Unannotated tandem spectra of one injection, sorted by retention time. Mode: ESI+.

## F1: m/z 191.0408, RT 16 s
n,m/z,intensity
1,62.9822,6
2,80.9481,7
3,82.9451,1
4,83.0217,1
5,84.0810,1
6,132.9876,2
7,133.0652,2
8,134.0192,5
9,135.0033,8
10,149.0230,1
11,173.0301,21
12,174.0143,2
13,174.0337,1
14,191.0408,100

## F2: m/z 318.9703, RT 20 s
n,m/z,intensity
1,80.9481,93
2,82.9451,30
3,135.0033,100
4,138.9068,13
5,140.9042,5
6,150.0139,5
7,154.9695,29
8,191.0406,6
9,194.0228,15
10,194.9623,7
11,200.9751,7
12,203.0532,82
13,212.9728,24
14,280.9623,12

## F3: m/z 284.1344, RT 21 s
n,m/z,intensity
1,80.9481,66
2,90.9767,11
3,149.0188,5
4,152.0570,61
5,164.9208,8
6,226.0454,100
7,227.0489,9

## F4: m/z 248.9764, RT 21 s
n,m/z,intensity
1,80.9481,100
2,82.9451,15
3,114.0665,5
4,135.0032,16
5,191.0408,41
6,191.0771,11
7,203.0490,12

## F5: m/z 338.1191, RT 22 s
n,m/z,intensity
1,80.9481,10
2,135.0033,19
3,164.9208,10
4,176.0662,100
5,177.0699,7
6,234.9818,5
7,248.0875,10
8,338.1183,5

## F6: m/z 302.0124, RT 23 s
n,m/z,intensity
1,80.9481,21
2,135.0033,11
3,176.0663,100
4,177.0698,8
5,182.0795,4
6,184.9807,6

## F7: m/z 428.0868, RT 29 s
n,m/z,intensity
1,78.9592,36
2,80.9481,17
3,87.9772,8
4,144.0038,34
5,176.9960,32
6,179.0084,10
7,204.0071,36
8,211.0459,19
9,269.0509,23
10,284.1373,8
11,289.0932,9
12,310.0778,37
13,384.0969,100
14,385.1007,27

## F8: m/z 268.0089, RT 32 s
n,m/z,intensity
1,74.0967,5
2,80.9481,15
3,91.8905,4
4,137.0462,17
5,210.0507,100
6,211.0541,9
7,222.0444,6
8,229.1870,5

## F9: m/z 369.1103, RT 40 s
n,m/z,intensity
1,70.0656,12
2,91.8914,5
3,114.0012,40
4,115.0044,14
5,115.9969,100
6,117.0003,8
7,134.0605,17
8,135.0638,7
9,162.0389,9
10,165.0661,5
11,182.0441,5
12,190.0501,6
13,210.0389,8
14,211.0720,5

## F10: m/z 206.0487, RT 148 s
n,m/z,intensity
1,58.0657,5
2,84.9599,100
3,102.9703,12
4,120.9809,6
5,125.9866,29
6,137.8804,5
7,143.9971,41
8,173.9759,6

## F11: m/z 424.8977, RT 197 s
n,m/z,intensity
1,90.9768,100
2,112.0252,7
3,144.0594,6
4,149.8702,6
5,187.1537,7
6,200.1717,6
7,220.9348,73
8,249.8105,7
9,272.8509,7
10,288.9223,42
11,332.6688,7
12,335.3253,6
13,339.6944,7
14,357.2528,7

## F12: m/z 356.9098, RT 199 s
n,m/z,intensity
1,80.9481,5
2,90.9768,100
3,112.0398,4
4,121.9003,4
5,158.1168,4
6,177.9092,5
7,193.9251,4
8,220.9348,76
9,288.9219,25
10,325.6748,5

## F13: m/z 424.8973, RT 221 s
n,m/z,intensity
1,57.0752,4
2,69.0812,5
3,90.9768,100
4,104.9243,5
5,122.0434,5
6,126.0715,5
7,137.0009,5
8,177.2004,5
9,180.8701,6
10,192.8777,5
11,220.9350,74
12,220.9454,10
13,260.2134,5
14,288.9224,39

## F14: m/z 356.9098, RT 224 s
n,m/z,intensity
1,90.9768,100
2,91.8906,5
3,220.8855,4
4,220.9349,65
5,288.9223,26

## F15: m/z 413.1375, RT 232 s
n,m/z,intensity
1,64.9779,7
2,80.9482,20
3,90.9768,26
4,103.0391,7
5,115.9402,5
6,120.1560,6
7,142.9390,100
8,173.9555,7
9,200.9384,6
10,220.9353,14
11,222.7930,6
12,290.3295,5
13,384.4253,6
14,393.9936,7

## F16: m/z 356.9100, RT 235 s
n,m/z,intensity
1,90.9768,100
2,220.9350,57
3,288.9226,24

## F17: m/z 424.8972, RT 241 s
n,m/z,intensity
1,90.9768,100
2,94.9381,5
3,118.1200,5
4,134.8515,5
5,168.7985,5
6,216.2703,4
7,220.9350,58
8,288.9219,19
9,382.1866,5
10,414.0355,5

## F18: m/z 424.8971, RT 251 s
n,m/z,intensity
1,90.9768,100
2,91.8910,5
3,220.9349,55
4,221.9387,5
5,269.7125,4
6,288.9225,31
7,304.9723,4
8,399.9595,5

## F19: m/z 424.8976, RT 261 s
n,m/z,intensity
1,90.9768,100
2,220.9348,69
3,288.9222,36

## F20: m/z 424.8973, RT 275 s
n,m/z,intensity
1,90.9768,100
2,220.9350,65
3,288.9222,33
4,388.0841,4

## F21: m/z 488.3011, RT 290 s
n,m/z,intensity
1,74.0968,100
2,80.9481,17
3,81.0391,5
4,87.0013,5
5,90.9767,20
6,124.9950,5
7,131.0299,5
8,216.9236,17
9,226.9515,10
10,295.1492,6
11,439.5103,7

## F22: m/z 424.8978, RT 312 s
n,m/z,intensity
1,90.9768,100
2,220.9348,57
3,288.9219,23

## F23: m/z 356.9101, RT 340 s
n,m/z,intensity
1,80.9481,4
2,90.9768,100
3,220.9350,60
4,288.9223,26
5,320.2553,11

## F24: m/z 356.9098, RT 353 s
n,m/z,intensity
1,90.9768,100
2,91.8901,6
3,220.9349,57
4,288.9221,24
5,289.9248,4

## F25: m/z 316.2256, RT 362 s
n,m/z,intensity
1,57.9440,5
2,64.9778,10
3,86.0710,6
4,90.9768,16
5,97.0650,10
6,115.9046,8
7,201.2007,7
8,221.8876,8
9,316.2247,100

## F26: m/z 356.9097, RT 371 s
n,m/z,intensity
1,68.0779,4
2,74.9838,4
3,80.9481,8
4,82.9452,9
5,90.9768,100
6,91.8911,7
7,118.8436,5
8,149.9368,5
9,220.9348,59
10,288.9225,20

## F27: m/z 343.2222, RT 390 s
n,m/z,intensity
1,80.9481,24
2,82.9451,10
3,89.0598,7
4,90.9767,34
5,91.8921,10
6,105.0339,8
7,151.9469,6
8,160.0227,6
9,163.0755,16
10,167.9566,6
11,191.8615,7
12,247.0879,6
13,325.7032,6
14,343.2222,100

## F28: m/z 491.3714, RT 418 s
n,m/z,intensity
1,54.5963,5
2,56.2295,5
3,66.2473,5
4,68.7619,5
5,75.8605,6
6,80.1485,5
7,90.9768,26
8,96.4681,5
9,100.5703,5
10,100.6794,5
11,103.7203,5
12,198.3963,6
13,409.0174,7
14,491.3712,100

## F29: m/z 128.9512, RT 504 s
n,m/z,intensity
1,77.9991,15
2,86.0066,8
3,87.0042,100
4,88.9527,12
5,96.0095,9
6,113.9640,53

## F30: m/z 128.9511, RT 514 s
n,m/z,intensity
1,77.9990,13
2,86.0066,7
3,87.0042,100
4,87.0555,5
5,88.9527,9
6,96.0094,11
7,113.9640,48

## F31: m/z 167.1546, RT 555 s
n,m/z,intensity
1,84.9599,100
2,102.9705,14
3,125.9866,5
4,143.9972,5
5,167.1546,13

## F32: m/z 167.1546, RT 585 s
n,m/z,intensity
1,84.9599,100
2,102.9705,16
3,120.9812,5
4,125.9866,4
5,143.9972,6
6,167.1546,12

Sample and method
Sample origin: Homo sapiens
MS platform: Q Exactive
This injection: material: serum
Title: U19 T1000 Serum Untargeted Metabolomics
Keywords: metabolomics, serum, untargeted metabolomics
